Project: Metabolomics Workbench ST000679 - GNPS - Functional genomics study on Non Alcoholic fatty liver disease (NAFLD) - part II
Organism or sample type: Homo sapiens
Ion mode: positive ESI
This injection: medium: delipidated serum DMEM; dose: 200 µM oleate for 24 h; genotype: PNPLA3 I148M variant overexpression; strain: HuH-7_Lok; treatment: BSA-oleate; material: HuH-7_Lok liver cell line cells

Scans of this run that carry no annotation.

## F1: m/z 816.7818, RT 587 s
peak_mz	I
493.424	589
517.425	620
521.456	873
545.456	795
547.472	999
571.470	315
573.489	453
575.504	728
603.534	312
799.682	362

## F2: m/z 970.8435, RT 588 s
peak_mz	I
603.529	289
655.548	167
671.561	271
797.656	334
845.548	354
905.607	203
905.663	209
935.803	999
952.690	161
953.863	181

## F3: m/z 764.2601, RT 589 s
peak_mz	I
102.128	999
493.413	340
493.428	288
519.441	298
521.440	179
521.466	179
523.449	239
623.512	529
729.674	212
729.695	176

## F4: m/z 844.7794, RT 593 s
peak_mz	I
521.456	274
545.456	603
547.471	467
549.488	720
573.488	999
575.503	651
599.499	188
601.519	138
603.531	171
827.710	612

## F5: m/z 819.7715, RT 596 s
peak_mz	I
519.441	525
520.444	810
521.457	475
522.459	745
547.472	611
548.475	999
574.492	416
575.504	386
576.506	815
604.539	378

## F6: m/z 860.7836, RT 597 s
peak_mz	I
59.063	284
277.215	203
549.486	708
561.454	512
577.513	182
587.469	174
589.481	135
615.500	355
825.692	170
843.708	999

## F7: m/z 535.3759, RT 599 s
peak_mz	I
161.134	17
197.081	222
213.160	11
215.177	15
237.119	17
285.258	17
485.336	15
503.337	13
517.370	32
535.377	999

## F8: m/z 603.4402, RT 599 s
peak_mz	I
163.150	14
181.088	16
197.081	159
265.250	15
277.144	11
339.303	11
407.376	11
571.420	39
585.422	25
603.439	999

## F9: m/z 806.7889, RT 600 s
peak_mz	I
507.442	999
521.458	463
533.458	265
535.473	897
547.473	280
549.490	357
561.489	435
563.505	282
575.504	333
589.521	219

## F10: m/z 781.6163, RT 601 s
peak_mz	I
481.422	195
482.429	250
507.440	205
508.445	340
510.461	291
522.457	231
523.470	202
536.477	386
550.494	238
781.611	999

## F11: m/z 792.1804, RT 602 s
peak_mz	I
493.422	603
495.442	230
519.446	365
521.454	999
523.472	414
547.468	517
549.491	610
551.496	134
575.506	314
577.506	194

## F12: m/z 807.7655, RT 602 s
peak_mz	I
507.439	535
508.442	934
522.456	410
534.459	469
535.469	536
536.475	999
548.473	375
550.489	745
562.492	578
564.503	573

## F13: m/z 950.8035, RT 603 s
peak_mz	I
465.395	23
491.373	27
493.387	180
509.384	75
603.533	120
619.531	46
763.665	32
773.632	20
774.659	52
950.799	999

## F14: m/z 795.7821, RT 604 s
peak_mz	I
495.439	705
496.443	877
521.455	553
522.459	725
523.470	474
524.473	628
549.486	691
550.490	999
577.518	451
578.521	704

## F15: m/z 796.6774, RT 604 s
peak_mz	I
496.445	934
497.447	834
522.460	735
523.464	803
524.476	521
525.479	547
550.491	965
551.494	999
578.523	537
579.526	711

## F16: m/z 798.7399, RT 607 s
peak_mz	I
497.450	70
498.450	78
523.467	66
524.468	109
525.475	111
526.482	62
551.495	85
552.499	108
553.503	90
798.737	999

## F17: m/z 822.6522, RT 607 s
peak_mz	I
521.455	570
522.458	999
523.460	902
548.474	400
549.481	640
550.488	836
551.491	822
576.505	574
577.508	671
605.540	482

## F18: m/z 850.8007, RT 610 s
peak_mz	I
548.474	323
549.479	761
550.483	999
551.489	799
552.497	357
576.504	360
577.511	766
578.514	898
579.516	581
833.737	305

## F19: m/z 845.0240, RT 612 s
peak_mz	I
521.457	518
545.460	798
547.471	522
549.485	602
571.476	327
573.489	652
575.501	999
577.518	827
603.531	700
827.710	316

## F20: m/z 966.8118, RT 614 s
peak_mz	I
88.113	426
575.510	72
577.520	999
603.540	70
649.592	99
667.529	101
865.737	59
931.773	78
949.776	163
949.812	136

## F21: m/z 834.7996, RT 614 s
peak_mz	I
535.471	999
537.490	91
549.487	606
561.487	399
563.503	660
575.503	431
577.519	224
589.519	439
603.534	465
817.730	144

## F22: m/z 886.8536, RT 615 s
peak_mz	I
563.502	252
575.502	167
587.502	999
589.518	471
601.517	471
604.600	681
615.534	225
632.635	227
868.843	516
869.751	400

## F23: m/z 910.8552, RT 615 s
peak_mz	I
339.291	145
575.501	204
577.517	886
589.516	934
601.517	245
611.501	999
625.517	322
637.516	407
892.845	720
893.760	824

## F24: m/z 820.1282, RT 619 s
peak_mz	I
521.451	999
521.468	209
523.470	366
547.462	722
549.469	498
549.496	780
549.518	188
575.501	274
577.536	330
733.558	248

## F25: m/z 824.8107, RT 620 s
peak_mz	I
523.472	371
524.476	912
525.478	859
549.488	318
550.491	911
551.494	999
552.506	267
553.510	300
578.522	754
579.525	922

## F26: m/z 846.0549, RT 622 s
peak_mz	I
523.496	242
547.474	999
549.490	580
563.494	235
573.512	285
575.509	684
576.483	127
577.520	143
601.522	389
603.525	195

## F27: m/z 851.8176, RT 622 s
peak_mz	I
550.489	633
551.493	999
552.496	768
576.505	171
577.510	339
578.516	430
579.525	379
580.527	335
605.541	281
606.542	287

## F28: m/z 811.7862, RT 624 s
peak_mz	I
509.453	65
510.462	102
523.473	128
524.475	248
537.487	482
538.490	999
551.502	193
552.504	428
565.518	126
566.521	300

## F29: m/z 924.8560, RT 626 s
peak_mz	I
269.227	88
287.237	147
339.289	183
577.519	691
601.519	221
603.534	999
625.518	838
627.533	92
651.534	217
907.774	447

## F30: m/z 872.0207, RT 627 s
peak_mz	I
250.252	132
549.472	99
549.495	122
572.582	238
573.490	351
575.508	152
589.517	999
600.617	160
603.531	643
853.762	114

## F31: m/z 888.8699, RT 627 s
peak_mz	I
265.252	37
339.290	31
563.502	31
575.503	134
589.517	999
591.531	72
601.519	47
603.533	669
617.550	129
871.775	153

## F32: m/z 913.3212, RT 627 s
peak_mz	I
589.520	172
603.536	358
604.538	279
608.863	195
609.867	199
610.875	178
611.880	135
613.521	260
614.524	237
913.324	999

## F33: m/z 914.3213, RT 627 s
peak_mz	I
603.536	51
604.535	112
609.865	217
610.871	279
611.877	217
612.890	111
614.522	83
632.632	136
896.871	81
914.329	999

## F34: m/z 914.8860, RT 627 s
peak_mz	I
591.528	108
603.534	93
604.538	112
605.538	159
614.520	93
615.531	288
632.634	999
650.645	176
896.881	561
897.788	109

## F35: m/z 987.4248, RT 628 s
peak_mz	I
88.114	45
102.129	91
104.070	25
603.531	58
677.539	32
905.760	999
959.840	33
987.423	326

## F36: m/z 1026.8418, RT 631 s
peak_mz	I
168.113	26
649.488	17
681.566	35
681.613	35
850.818	78
876.783	120
878.810	80
881.804	80
1009.750	21
1026.844	999

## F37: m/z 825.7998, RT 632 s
peak_mz	I
523.476	132
524.476	233
551.503	501
552.506	999
579.533	81
580.539	255

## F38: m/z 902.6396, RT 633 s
peak_mz	I
265.253	71
339.290	64
575.505	56
603.534	999
604.567	68
604.953	82
605.148	65
605.333	64
605.517	148
885.792	259

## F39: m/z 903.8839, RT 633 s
peak_mz	I
265.253	57
266.256	31
339.290	41
576.508	32
603.532	737
604.537	999
605.554	35
606.153	45
886.794	247
900.937	43

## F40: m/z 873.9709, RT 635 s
peak_mz	I
550.483	119
573.482	146
575.498	999
577.510	138
577.522	504
601.519	125
603.522	549
603.560	141
786.595	237
786.624	85

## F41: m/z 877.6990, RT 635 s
peak_mz	I
265.253	47
550.492	37
576.507	50
577.517	815
578.521	999
603.534	435
604.537	612
606.552	56
860.778	184
875.002	46

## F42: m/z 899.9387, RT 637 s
peak_mz	I
575.498	151
577.522	844
578.524	183
599.496	122
600.532	163
601.518	999
603.534	758
627.522	257
882.804	125
883.776	320

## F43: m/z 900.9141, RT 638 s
peak_mz	I
289.251	61
313.274	55
339.289	75
575.504	95
577.518	999
601.519	997
603.533	623
627.533	248
629.550	61
883.776	216

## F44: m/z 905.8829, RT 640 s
peak_mz	I
578.520	96
579.525	138
580.528	98
603.533	185
604.537	663
605.540	999
606.543	868
631.555	80
632.561	82
888.799	152

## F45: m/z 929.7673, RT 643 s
peak_mz	I
577.522	267
578.524	395
603.536	599
604.539	813
605.552	252
606.555	410
629.552	714
630.555	999
656.572	389
912.813	642

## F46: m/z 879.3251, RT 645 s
peak_mz	I
239.237	29
551.503	275
552.507	181
577.517	991
578.521	566
579.531	984
580.536	576
605.548	999
606.553	540
862.793	47

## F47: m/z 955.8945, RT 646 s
peak_mz	I
578.522	286
603.534	196
604.539	336
628.538	289
631.565	482
632.569	883
655.566	447
656.569	999
682.586	195
938.825	741

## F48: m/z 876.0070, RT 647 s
peak_mz	I
575.508	356
576.509	554
577.518	999
578.522	53
601.522	28
602.520	46
603.536	422
604.537	274
858.757	54

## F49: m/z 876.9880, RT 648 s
peak_mz	I
577.519	999
603.536	405
859.771	43

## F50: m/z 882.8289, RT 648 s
peak_mz	I
578.525	46
579.525	129
580.531	181
581.537	191
582.546	160
583.549	96
607.557	85
608.563	110
609.563	75
882.830	999

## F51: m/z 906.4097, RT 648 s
peak_mz	I
577.520	288
578.523	577
579.527	266
603.536	167
604.539	407
605.548	656
606.553	999
607.557	477
632.570	423
633.575	221

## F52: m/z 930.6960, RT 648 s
peak_mz	I
265.252	63
577.519	71
603.533	802
605.535	70
629.554	61
631.564	999
633.590	230
657.583	64
913.822	364
927.876	76

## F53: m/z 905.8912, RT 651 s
peak_mz	I
577.518	432
578.521	567
580.536	126
603.533	448
604.537	636
605.548	743
606.551	999
631.565	301
632.568	508
888.811	184

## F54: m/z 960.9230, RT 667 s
peak_mz	I
603.532	163
604.537	430
605.540	420
632.568	230
633.572	277
659.594	339
660.598	847
661.602	999
687.620	148
943.859	210

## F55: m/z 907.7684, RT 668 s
peak_mz	I
577.517	163
578.523	294
579.533	197
580.537	330
605.549	509
606.553	999
607.563	380
608.568	676
633.579	242
634.584	532

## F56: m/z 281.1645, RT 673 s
peak_mz	I
121.028	40
122.032	29
123.033	35
149.023	547
150.026	739
151.028	999
205.087	41
206.089	81
207.091	191
281.165	258

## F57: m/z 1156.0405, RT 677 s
peak_mz	I
573.493	81
603.534	119
604.541	55
855.730	58
856.747	253
882.753	58
991.871	73
1138.834	70
1138.870	58
1156.030	999

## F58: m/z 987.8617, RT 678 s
peak_mz	I
576.508	99
603.534	518
604.538	673
632.568	77
660.600	100
687.628	677
688.631	999
714.649	84
716.663	122
970.888	243

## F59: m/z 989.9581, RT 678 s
peak_mz	I
603.532	104
604.534	373
605.541	531
606.543	352
687.627	100
688.632	527
689.635	999
690.638	893
716.656	51
972.898	141

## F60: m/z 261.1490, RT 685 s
peak_mz	I
88.108	388
98.976	999
99.978	177
140.992	631
148.119	144
152.104	292
160.008	299
201.071	251
219.989	263
242.970	829
